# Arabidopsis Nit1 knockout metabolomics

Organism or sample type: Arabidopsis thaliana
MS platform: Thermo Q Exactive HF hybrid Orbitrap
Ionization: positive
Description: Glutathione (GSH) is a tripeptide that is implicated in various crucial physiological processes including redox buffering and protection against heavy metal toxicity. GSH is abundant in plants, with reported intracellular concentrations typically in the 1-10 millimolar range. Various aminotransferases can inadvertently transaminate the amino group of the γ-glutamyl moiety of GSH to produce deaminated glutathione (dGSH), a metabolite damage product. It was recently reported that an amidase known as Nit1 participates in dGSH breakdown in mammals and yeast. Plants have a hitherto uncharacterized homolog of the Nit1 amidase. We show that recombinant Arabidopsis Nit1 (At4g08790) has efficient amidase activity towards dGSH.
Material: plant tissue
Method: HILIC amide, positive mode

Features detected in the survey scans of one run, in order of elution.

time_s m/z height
473 111.0441 1.2e6
473 203.0552 1.2e6
473 193.0709 6.4e6
473 329.0416 4.1e6
473 150.0762 3.8e6
473 292.2021 3.4e6
473 228.1080 2.9e6
473 302.1713 2.3e6
473 129.0547 2.1e6
473 300.1081 1.8e6
473 138.0551 1.4e6
474 345.0157 6.3e6
474 148.0969 4.6e6
474 219.1341 4.2e6
474 464.2871 3.8e6
474 355.1139 3.5e6
474 276.1742 2.2e6
474 259.0216 1.7e6
474 348.1405 1.5e6
474 61.0400 1.4e6
474 200.1031 4.2e6
474 362.0863 2.0e6
474 260.1608 1.6e6
474 460.1943 1.5e6
474 204.0869 7.4e6
474 247.1291 3.5e6
474 74.0965 3.0e6
475 141.0005 1.9e6
475 234.1162 1.6e6
475 425.1772 1.4e6
475 180.0691 8.8e6
475 529.2220 3.8e6
475 166.0534 3.2e6
475 261.1448 2.8e6
475 230.1026 2.4e6
475 149.0269 1.6e6
475 422.0887 1.2e6
476 248.1131 8.6e6
476 90.0550 5.4e6
476 115.0867 3.9e6
476 262.1587 3.2e6
476 147.0223 2.6e6
476 308.1343 1.7e6
476 232.1005 1.6e6
476 510.2562 1.5e6
476 316.1605 1.3e6
476 234.1088 1.2e6
476 162.0897 1.7e6
477 235.1113 5.1e6
477 499.2653 1.2e6
477 605.2055 3.9e6
477 269.1842 3.8e6
477 375.1149 3.3e6
477 110.0271 1.9e6
477 323.1240 1.7e6
477 631.2018 1.5e6
478 471.1171 4.5e6
478 136.0928 4.0e6
478 212.1032 2.7e6
478 258.1451 6.7e6
478 176.1031 6.3e6
478 206.0847 6.2e6
478 173.0559 4.0e6
478 233.1133 3.9e6
478 224.0953 2.2e6
478 388.1818 1.8e6
478 254.0694 1.8e6
478 129.1023 1.3e6
479 265.0677 5.9e6
479 86.0601 5.4e6
479 300.1291 4.3e6
479 353.1345 2.8e6
479 114.0551 1.9e6
479 294.1008 1.8e6
479 91.0520 1.8e6
479 553.1434 1.4e6
479 285.1116 1.2e6
479 100.0758 7.4e6
479 332.1453 3.9e6
479 261.1447 1.8e6
479 365.1821 1.3e6
479 303.1379 3.0e6
479 366.1697 2.1e6
479 453.2243 1.4e6
480 337.1397 4.5e6
480 258.0975 1.3e6
480 343.0429 4.5e6
480 394.1349 3.9e6
480 136.0993 2.6e6
480 322.1135 2.4e6
480 197.1731 2.1e6
480 327.0689 1.4e6
480 260.1608 1.4e6
481 262.1288 2.5e6
481 383.1313 2.0e6
481 419.1123 1.9e6
481 261.1270 1.5e6
481 245.1498 1.4e6
481 386.1660 1.2e6
481 257.1134 1.2e6
481 176.0668 2.7e6
481 527.1299 1.2e6
482 91.0584 1.1e7
482 180.0868 6.8e6
482 120.0657 6.7e6
482 124.0395 2.1e6
482 88.0758 1.0e7
482 162.0762 8.6e6
482 203.1028 7.2e6
482 147.0765 6.0e6
482 541.1825 3.5e6
482 286.1764 2.8e6
482 370.1547 1.7e6
482 186.0763 1.7e6
482 295.1293 3.6e6
482 188.1031 1.7e6
483 205.1186 9.5e6
483 187.1555 6.0e6
483 225.0430 3.7e6
483 123.0652 3.1e6
483 265.1220 2.1e6
483 122.0813 1.8e6
483 261.1085 1.6e6
483 341.1348 1.5e6
483 143.0817 1.3e6
483 307.1003 9.3e6
483 323.0743 8.1e6
483 319.1140 7.0e6
483 510.2564 5.0e6
483 357.0698 3.6e6
483 184.1811 3.1e6
483 341.0959 1.9e6
483 373.1908 1.6e6
483 479.1991 1.5e6
483 377.1849 1.4e6
484 285.1185 4.8e6
484 123.0653 4.5e6
484 350.1020 2.1e6
484 342.1400 1.6e6
484 356.0772 1.1e7
484 294.1550 3.7e6
484 330.1763 1.9e6
484 270.1187 1.8e6
484 105.0548 1.8e6
484 87.0442 1.6e6
484 360.1324 1.2e6
484 212.0226 5.0e6
484 279.1190 4.2e6
484 263.1241 3.1e6
484 243.1091 2.6e6
484 371.0767 1.6e6
485 192.0691 8.4e6
485 258.1186 4.5e6
485 501.2448 3.4e6
485 330.1398 2.4e6
485 223.0815 2.0e6
485 128.0707 1.8e6
485 231.0980 1.3e6
485 164.0919 1.3e6
485 306.0934 1.3e6
485 471.1173 1.2e6
485 100.0758 7.6e6
485 303.1378 5.3e6
485 326.1085 4.8e6
485 248.1131 3.5e6
485 174.0764 3.5e6
485 275.0167 3.4e6
485 516.2446 3.4e6
485 192.0868 2.4e6
485 228.1710 2.3e6
485 240.2073 2.2e6
485 282.1187 2.0e6
485 230.1139 1.9e6
485 259.0428 1.8e6
485 263.0741 1.5e6
485 248.0954 1.4e6
485 156.0657 1.3e6
486 280.0853 9.1e6
486 395.1930 4.8e6
486 112.9999 2.9e6
486 325.1432 1.2e6
486 254.0873 1.0e7
486 408.1435 5.2e6
486 74.0601 2.2e6
486 221.1135 1.6e6
486 83.0605 6.5e6
486 112.0758 4.2e6
486 121.0688 2.9e6
486 375.1768 2.5e6
486 219.0502 1.9e6
486 130.0632 1.6e6
486 324.1226 1.2e6
487 303.1666 1.0e7
487 429.1331 4.8e6
487 230.1979 4.3e6
487 249.1084 3.4e6
487 499.1963 3.1e6
487 454.1861 3.0e6
487 209.0845 3.0e6
487 134.0974 2.6e6
487 259.1292 1.3e6
487 222.0797 1.2e6
487 156.1496 1.2e6
487 287.0700 9.1e6
487 404.1768 5.1e6
487 545.2381 3.3e6
487 200.1760 1.9e6
487 158.0814 1.5e6
487 160.0605 1.2e6
488 112.0758 9.5e6
488 189.1236 9.0e6
488 176.1051 4.5e6
488 272.1608 4.2e6
488 217.1186 3.9e6
488 213.0639 3.0e6
488 197.0898 2.9e6
488 98.0602 2.7e6
488 112.0871 2.2e6
488 356.1193 2.1e6
488 150.0762 1.3e6
488 70.0652 7.4e6
488 510.2201 2.2e6
488 113.0000 1.8e6
488 121.0626 1.6e6
489 162.0949 3.0e6
489 118.0652 2.1e6
489 434.1055 2.0e6
489 585.2661 1.7e6
489 278.1059 1.3e6
489 416.1769 1.2e6
489 382.2011 1.2e6
489 177.0871 1.0e7
489 187.1080 6.6e6
489 357.2136 6.4e6
489 306.1487 5.6e6
489 219.0978 4.3e6
489 278.1238 3.6e6
489 369.2138 2.2e6
489 243.1091 2.2e6
489 306.0490 1.6e6
489 494.1871 1.4e6
489 192.0653 1.3e6
490 164.0707 4.9e6
490 419.1455 1.9e6
490 173.0924 7.5e6
490 286.1417 3.3e6
490 229.1298 2.3e6
490 194.1542 1.5e6
490 231.1164 1.1e7
490 216.0857 4.8e6
490 120.0616 1.2e6
491 120.0714 1.6e6
491 184.0719 5.1e6
491 319.0962 2.4e6
491 286.0925 2.1e6
491 245.0061 1.8e6
491 241.0820 1.8e6
491 259.0929 1.5e6
491 240.2073 1.4e6
491 204.0870 1.3e6
491 228.0996 1.2e6
491 229.0322 1.2e6
492 277.1034 2.3e6
492 189.0396 1.5e6
492 141.0005 1.8e6
492 349.1724 1.2e6
493 307.1325 1.9e6
493 343.1981 1.7e6
493 124.0391 9.6e6
493 116.0708 8.7e6
493 247.1292 2.9e6
493 261.1085 2.7e6
493 432.2459 2.3e6
493 71.0493 1.4e6
494 510.2201 4.0e6
494 199.1887 1.2e6
494 344.0758 1.2e6
494 502.2624 3.1e6
494 233.1210 2.9e6
495 90.0551 9.3e6
495 125.0427 7.1e6
495 64.0190 5.3e6
495 64.0201 3.2e6
495 258.2175 2.1e6
495 73.0289 1.6e6
496 214.0836 2.8e6
496 462.1068 1.3e6
497 143.1010 7.5e6
497 170.1653 7.0e6
497 289.1218 1.7e6
497 196.0642 1.6e6
497 398.1298 1.2e6
497 416.1402 1.2e6
497 224.1131 1.1e7
497 124.0870 9.3e6
497 116.0707 8.7e6
497 388.1353 7.2e6
497 157.0609 5.5e6
497 164.0919 4.1e6
497 321.1592 3.5e6
497 314.1097 3.4e6
497 176.1051 3.2e6
497 125.0710 2.8e6
497 207.0801 2.5e6
497 152.0568 2.3e6
497 98.0602 2.2e6
497 252.1082 1.8e6
497 370.1647 1.7e6
497 163.0901 1.6e6
497 143.0946 1.6e6
497 256.0613 1.5e6
497 420.0897 1.4e6
497 312.1305 3.4e6
497 139.0867 1.3e6
497 585.2660 1.3e6
498 85.0285 2.2e6
498 421.1931 1.8e6
498 251.1063 6.1e6
498 671.2666 1.8e6
498 517.2243 1.6e6
498 143.0817 1.2e6
499 176.0919 6.4e6
499 254.1138 5.8e6
499 256.1022 4.2e6
499 238.0923 2.6e6
499 515.2605 2.3e6
499 361.0705 1.6e6
499 366.1093 1.5e6
499 400.1454 4.1e6
499 462.1823 3.9e6
499 342.1399 3.3e6
499 274.0924 1.3e6
499 204.0869 1.3e6
499 271.0815 1.3e6
499 580.2090 1.3e6
499 432.1713 1.2e6
500 289.0921 9.8e6
500 69.0337 4.4e6
500 109.0285 2.2e6
500 115.0391 1.7e6
500 168.0657 1.5e6
500 263.0877 7.5e6
500 198.0974 7.3e6
500 259.0816 5.5e6
500 307.1027 3.8e6
500 99.0442 3.2e6
500 90.0356 3.0e6
500 284.0979 2.6e6
500 90.0374 1.8e6
501 365.1058 1.0e7
501 381.0798 9.4e6
501 252.1444 3.9e6
501 358.1348 2.7e6
501 534.2037 2.4e6
501 272.1259 2.0e6
501 265.1218 1.8e6
501 388.1824 1.8e6
501 330.1397 1.6e6
501 210.0800 1.2e6
501 298.1322 9.3e6
501 174.0876 5.0e6
501 143.1545 4.5e6
501 234.0975 4.0e6
501 340.1243 3.4e6
501 246.1451 3.3e6
501 726.3814 1.3e6
501 261.1084 1.2e6
502 209.0447 1.6e6
502 180.0658 1.6e6
502 144.0657 7.6e6
502 148.0792 6.5e6
502 116.0707 5.0e6
502 263.1241 3.8e6
502 504.1927 3.3e6
502 277.1032 2.4e6
502 130.0864 2.4e6
502 487.1564 1.6e6
502 84.0809 1.3e6
502 387.1623 1.3e6
502 615.2224 1.2e6
503 231.1817 2.2e6
503 354.0789 2.1e6
503 357.1217 1.5e6
503 279.1011 1.3e6
503 244.1659 1.2e6
503 275.1353 9.4e6
503 195.0688 8.1e6
503 178.1076 2.4e6
503 390.1612 2.4e6
503 231.1707 2.2e6
503 408.1144 1.7e6
503 353.0848 1.5e6
503 395.0778 1.3e6
503 266.1239 1.3e6
503 366.1330 1.2e6
504 249.1083 1.1e7
504 153.0759 9.3e6
504 230.0791 6.0e6
504 245.1135 4.4e6
504 315.1289 4.3e6
